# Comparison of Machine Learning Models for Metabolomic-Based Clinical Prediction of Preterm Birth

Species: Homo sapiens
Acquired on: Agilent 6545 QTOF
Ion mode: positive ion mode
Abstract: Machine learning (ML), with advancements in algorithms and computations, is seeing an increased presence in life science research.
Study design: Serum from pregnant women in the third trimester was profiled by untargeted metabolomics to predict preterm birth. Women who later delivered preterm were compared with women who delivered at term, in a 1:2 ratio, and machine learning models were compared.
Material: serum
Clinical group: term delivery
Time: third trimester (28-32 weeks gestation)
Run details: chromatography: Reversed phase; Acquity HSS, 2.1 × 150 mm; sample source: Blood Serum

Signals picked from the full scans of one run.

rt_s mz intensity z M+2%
265 584.265 5.1e2 - -
265 427.753 7.3e2 - -
265 739.329 2.3e3 2 -
265 501.293 2.2e3 - -
265 284.146 1.4e3 - -
265 497.774 7.5e2 - -
265 361.182 1.7e3 1 -
265 816.460 1.1e3 - -
265 252.066 7.9e2 - -
265 380.253 6.6e2 - -
265 528.289 6.2e2 - -
265 750.321 4.9e2 2 -
265 615.847 4.9e2 - -
265 230.084 4.8e2 - -
266 223.094 3.2e3 1 -
266 609.790 1.5e3 2 -
266 183.101 7.0e2 - -
266 505.871 6.4e2 3 -
266 477.306 3.4e3 - -
266 303.167 8.5e2 - -
266 111.117 6.3e2 - -
266 255.119 1.6e3 - -
266 746.419 1.2e3 1 25
267 749.381 1.4e3 1 -
267 486.280 8.7e2 - -
267 343.216 5.1e2 - -
267 195.063 4.9e2 - -
267 663.382 9.6e2 - -
267 253.154 6.0e2 - -
267 516.758 1.1e3 2 -
267 649.369 5.2e2 - -
268 191.068 3.2e3 - -
268 475.290 1.3e3 2 -
268 973.562 1.2e3 - -
268 171.100 1.2e3 - -
268 583.824 5.6e2 - -
268 936.538 4.9e2 - -
268 257.099 1.8e3 - -
268 857.486 7.5e2 - -
268 989.565 3.3e3 1 14
268 209.115 1.9e3 - -
268 808.830 7.3e2 - -
268 502.260 5.0e2 - -
269 848.487 2.0e3 - -
269 892.512 1.5e3 1 -
269 511.287 1.3e3 - -
269 258.131 1.2e3 - -
269 476.300 7.0e2 - -
269 505.271 5.8e2 2 -
269 874.502 3.0e3 1 -
269 407.224 2.0e3 1 -
269 254.174 6.4e2 - -
269 483.286 7.0e2 2 -
269 491.321 4.9e2 - -
270 174.128 2.9e3 1 -
270 223.154 2.2e3 - -
270 849.489 8.1e2 - -
270 494.275 6.7e2 2 -
270 185.128 6.9e2 - -
270 241.104 2.6e3 - -
270 927.527 6.0e2 - -
271 194.115 1.4e3 - -
271 552.806 1.2e3 1 -
271 175.075 9.7e2 - -
271 289.154 6.2e2 - -
271 344.193 9.7e2 - -
271 666.380 6.1e2 - -
271 504.277 5.1e2 2 -
271 512.287 5.1e2 - -
271 260.154 2.0e3 - -
271 530.824 1.1e3 1 -
271 120.081 5.4e2 - -
272 731.407 6.7e2 1 -
272 890.501 6.5e2 - -
272 608.340 1.9e3 - -
272 222.110 4.8e2 - -
272 541.815 7.8e2 2 -
272 531.325 7.3e2 2 -
273 985.570 2.1e3 - -
273 514.306 1.7e3 - -
273 553.308 1.1e3 - -
273 289.160 9.6e2 - -
273 560.805 6.9e2 2 -
273 694.381 5.7e2 - -
273 549.807 5.1e2 - -
273 959.554 1.3e3 - -
273 561.811 1.2e3 2 -
273 123.044 1.0e3 - -
273 565.282 6.0e2 - -
273 476.268 5.8e2 - -
273 559.813 5.0e2 - -
274 170.118 1.7e3 - -
274 986.572 1.2e3 - -
274 294.691 1.3e3 2 -
274 248.125 1.2e3 - -
274 213.073 1.1e3 - -
274 608.841 9.2e2 2 -
274 142.122 7.6e2 - -
274 960.556 7.5e2 - -
274 188.127 6.9e2 - -
274 695.333 5.8e2 - -
274 204.063 5.4e2 - -
274 617.345 1.2e3 2 -
274 313.664 9.7e2 - -
274 224.128 7.6e2 - -
274 364.221 5.2e2 - -
275 588.374 3.5e3 1 -
275 180.101 9.0e2 - -
275 616.341 7.7e2 - -
275 538.821 6.6e2 - -
275 253.141 6.8e2 - -
275 777.447 6.5e2 - -
275 240.157 6.5e2 - -
275 597.849 5.1e2 2 -
275 129.091 1.3e3 - -
275 567.331 1.3e3 - -
275 858.484 5.1e2 - -
275 271.150 4.8e2 - -
276 257.135 3.4e3 1 -
276 358.209 1.6e3 - -
276 196.095 1.0e3 - -
276 323.122 4.9e2 - -
276 273.130 2.0e3 1 -
276 586.357 9.4e2 - -
276 653.379 4.8e2 - -
276 123.081 6.5e2 - -
276 539.322 5.1e2 - -
276 568.817 4.9e2 - -
277 402.235 2.2e3 1 -
277 347.166 1.8e3 1 -
277 199.131 8.9e2 - -
277 481.276 7.5e2 - -
277 240.128 6.2e2 - -
277 128.106 1.2e3 - -
277 586.859 6.5e2 - -
277 842.475 5.8e2 - -
277 58.065 5.6e2 - -
278 209.078 2.5e3 1 -
278 331.209 1.8e3 - -
278 117.549 1.6e3 - -
278 153.554 9.7e2 - -
278 149.096 9.2e2 - -
278 239.070 8.9e2 - -
278 104.044 6.5e2 - -
278 138.062 6.2e2 - -
278 774.449 6.1e2 - -
278 144.549 2.8e3 - -
278 239.088 2.3e3 - -
278 930.547 2.2e3 - -
278 311.079 1.8e3 - -
278 150.089 1.2e3 - -
278 265.104 8.7e2 - -
278 119.086 7.1e2 - -
278 652.882 5.8e2 - -
278 145.051 5.8e2 - -
278 153.091 5.5e2 - -
278 225.073 3.1e3 - -
278 124.036 1.7e3 - -
278 173.096 7.6e2 - -
278 694.892 5.6e2 - -
278 672.376 5.4e2 - -
279 221.078 3.0e3 1 -
279 664.376 1.1e3 - -
279 672.879 1.0e3 - -
279 615.345 6.5e2 - -
279 531.801 6.0e2 - -
279 605.341 5.5e2 - -
279 203.044 1.9e3 - -
279 451.250 1.1e3 - -
279 469.277 1.0e3 - -
279 145.101 1.0e3 - -
279 234.123 1.3e3 - -
279 641.891 7.5e2 2 -
280 192.102 7.4e2 - -
280 931.544 6.8e2 - -
280 805.452 4.8e2 - -
280 183.063 1.3e3 - -
280 663.874 1.2e3 - -
280 671.875 8.0e2 - -
280 719.408 1.6e3 - -
280 969.552 5.2e2 - -
281 673.381 1.1e3 - -
281 695.393 6.3e2 - -
281 697.925 4.8e2 - -
281 728.413 1.4e3 - -
281 233.114 7.9e2 - -
281 664.877 6.9e2 2 -
281 400.219 6.6e2 - -
281 623.354 6.0e2 - -
281 532.303 4.8e2 - -
281 420.294 8.6e2 - -
281 279.119 5.1e2 - -
282 350.225 1.5e3 2 -
282 719.910 1.1e3 1 -
282 262.089 1.1e3 - -
282 697.424 7.3e2 - -
282 369.198 5.7e2 - -
282 727.909 5.6e2 - -
282 784.949 5.1e2 - -
282 680.389 5.0e2 - -
282 211.058 1.5e3 - -
282 678.397 1.0e3 - -
282 699.440 1.0e3 1 -
282 716.408 5.6e2 1 -
282 244.084 5.4e2 - -
282 885.514 5.0e2 - -
282 257.135 3.0e3 1 -
282 229.107 2.5e3 - -
282 163.549 1.3e3 - -
282 213.073 1.0e3 - -
282 261.156 9.6e2 - -
282 622.355 7.8e2 - -
282 189.051 5.0e2 - -
283 471.736 1.2e3 2 -
283 728.914 8.9e2 2 -
283 250.143 8.0e2 - -
283 207.064 5.8e2 - -
283 143.036 5.8e2 - -
283 888.513 5.0e2 - -
283 193.047 5.0e2 - -
283 736.441 2.1e3 - -
283 805.960 7.0e2 - -
283 783.444 6.3e2 - -
283 679.885 5.4e2 - -
283 211.131 4.9e2 - -
283 670.881 4.8e2 - -
283 569.313 3.5e3 1 -
283 335.136 2.8e3 1 -
283 103.054 1.1e3 - -
283 774.942 1.0e3 1 27
283 720.411 7.8e2 - -
283 268.152 7.6e2 - -
283 143.117 6.3e2 - -
283 708.916 5.2e2 2 -
283 364.222 4.8e2 - -
284 783.947 1.3e3 2 -
284 452.736 2.6e3 2 -
284 219.099 1.1e3 - -
284 750.927 5.4e2 - -
284 830.476 1.4e3 - -
284 587.337 8.0e2 2 -
284 727.410 7.8e2 - -
284 726.413 7.4e2 2 -
284 323.122 5.3e2 - -
285 216.100 6.1e2 - -
285 734.421 5.9e2 2 -
285 945.564 1.7e3 - -
285 383.130 1.3e3 - -
285 597.766 1.0e3 2 -
285 608.756 7.4e2 2 -
285 806.461 7.1e2 - -
285 782.944 7.0e2 - -
285 638.382 5.4e2 - -
285 677.398 2.8e3 - -
285 775.444 1.3e3 - -
285 411.496 6.8e2 3 -
285 343.135 4.9e2 - -
286 405.759 1.4e3 2 -
286 238.143 1.2e3 - -
286 839.481 1.2e3 - -
286 253.140 7.5e2 - -
286 427.741 6.3e2 - -
286 414.235 9.7e2 - -
286 525.739 8.2e2 - -
286 451.217 6.4e2 - -
286 363.477 6.1e2 - -
286 218.175 5.8e2 - -
286 592.345 1.2e3 1 -
286 838.479 8.0e2 - -
286 554.250 5.3e2 2 -
286 289.160 5.1e2 - -
287 846.506 3.5e3 - -
287 580.259 7.7e2 - -
287 791.456 6.8e2 - -
287 201.112 6.1e2 - -
287 861.995 5.7e2 - -
287 424.732 4.9e2 2 -
287 432.245 4.9e2 - -
287 752.958 4.7e2 - -
287 121.088 1.2e3 - -
287 242.107 1.1e3 - -
287 495.275 7.6e2 - -
287 733.423 7.1e2 - -
287 126.593 6.3e2 - -
287 126.091 3.4e3 - -
287 251.175 2.1e3 1 -
287 239.089 1.4e3 - -
287 179.067 8.3e2 - -
287 642.870 6.1e2 2 -
287 355.135 5.2e2 - -
288 830.978 9.2e2 2 -
288 261.066 5.5e2 - -
288 131.002 5.2e2 - -
288 917.027 5.2e2 2 -
288 269.135 3.3e3 1 -
288 666.270 1.6e3 2 -
288 416.749 6.9e2 - -
288 120.044 6.1e2 - -
288 267.156 5.6e2 - -
288 655.279 1.5e3 2 -
288 391.192 1.3e3 - -
288 345.151 1.2e3 - -
288 449.838 1.0e3 3 -
288 895.015 1.0e3 2 -
288 839.982 9.1e2 2 -
288 838.978 5.7e2 - -
288 837.983 5.3e2 - -
288 674.252 5.2e2 2 -
288 261.156 5.0e2 - -
288 764.443 4.8e2 - -
289 161.058 6.0e2 - -
289 781.949 5.8e2 - -
289 864.406 5.4e2 - -
289 749.437 4.9e2 - -
289 685.356 4.8e2 - -
289 251.125 2.8e3 1 -
289 306.205 1.6e3 - -
289 790.952 5.2e2 - -
289 956.555 4.8e2 - -
289 580.345 1.3e3 - -
289 676.668 7.8e2 3 -
289 894.013 6.6e2 - -
289 565.225 6.4e2 - -
289 845.488 5.8e2 2 -
289 837.481 5.8e2 - -
289 576.214 5.8e2 2 -
289 973.062 5.0e2 - -
290 788.466 1.7e3 1 -
290 215.125 1.3e3 - -
290 475.324 1.1e3 1 -
290 886.010 9.6e2 2 -
290 951.050 8.3e2 - -
290 698.405 7.9e2 1 -
290 153.554 7.8e2 - -
290 754.439 7.3e2 - -
290 95.086 9.2e2 - -
290 311.079 7.3e2 - -
290 791.997 5.7e2 - -
290 119.087 4.8e2 - -
290 613.339 1.6e3 1 -
290 318.164 1.2e3 2 -
290 144.549 1.0e3 - -
290 109.101 8.8e2 - -
290 257.099 7.0e2 - -
290 949.547 6.4e2 2 -
290 203.065 6.1e2 - -
290 902.521 6.1e2 - -
290 581.348 5.4e2 - -
290 120.539 5.1e2 - -
290 595.346 5.0e2 - -
291 957.572 2.4e3 - -
291 455.262 9.1e2 - -
291 123.081 7.7e2 - -
291 894.513 7.1e2 - -
291 137.060 6.7e2 - -
291 698.904 6.0e2 2 -
291 951.550 6.0e2 - -
291 297.180 1.1e3 - -
291 483.274 1.0e3 2 -
291 942.045 8.4e2 2 -
291 655.734 5.7e2 - -
291 247.054 5.5e2 - -
292 212.125 1.5e3 - -
292 271.115 1.4e3 - -
292 958.574 1.2e3 - -
292 461.293 1.1e3 2 -
292 472.283 6.4e2 2 -
292 692.413 5.0e2 - -
292 997.579 8.3e2 2 -
292 355.210 5.6e2 - -
292 749.446 5.5e2 - -
292 887.516 5.1e2 - -
292 893.018 4.9e2 - -
292 847.508 1.5e3 - -
292 950.548 1.1e3 - -
292 941.544 9.9e2 1 -
292 809.973 6.8e2 - -
292 753.938 6.2e2 - -
293 172.133 1.7e3 - -
293 958.055 5.0e2 - -
293 372.225 1.3e3 - -
293 352.164 1.0e3 - -
293 902.019 5.7e2 1 -
293 360.174 4.8e2 - -
293 516.827 9.0e2 - -
294 809.472 8.3e2 1 -
294 997.078 7.3e2 - -
294 140.107 6.2e2 - -
294 225.110 3.4e3 - -
294 317.156 1.6e3 - -
294 543.313 5.1e2 - -
294 762.448 4.9e2 - -
294 315.138 5.6e2 - -
295 239.125 3.2e3 1 -
295 539.312 1.1e3 - -
295 528.320 5.6e2 - -
295 227.088 7.2e2 - -
295 998.583 5.3e2 - -
295 844.490 5.1e2 - -
295 649.877 1.4e3 - -
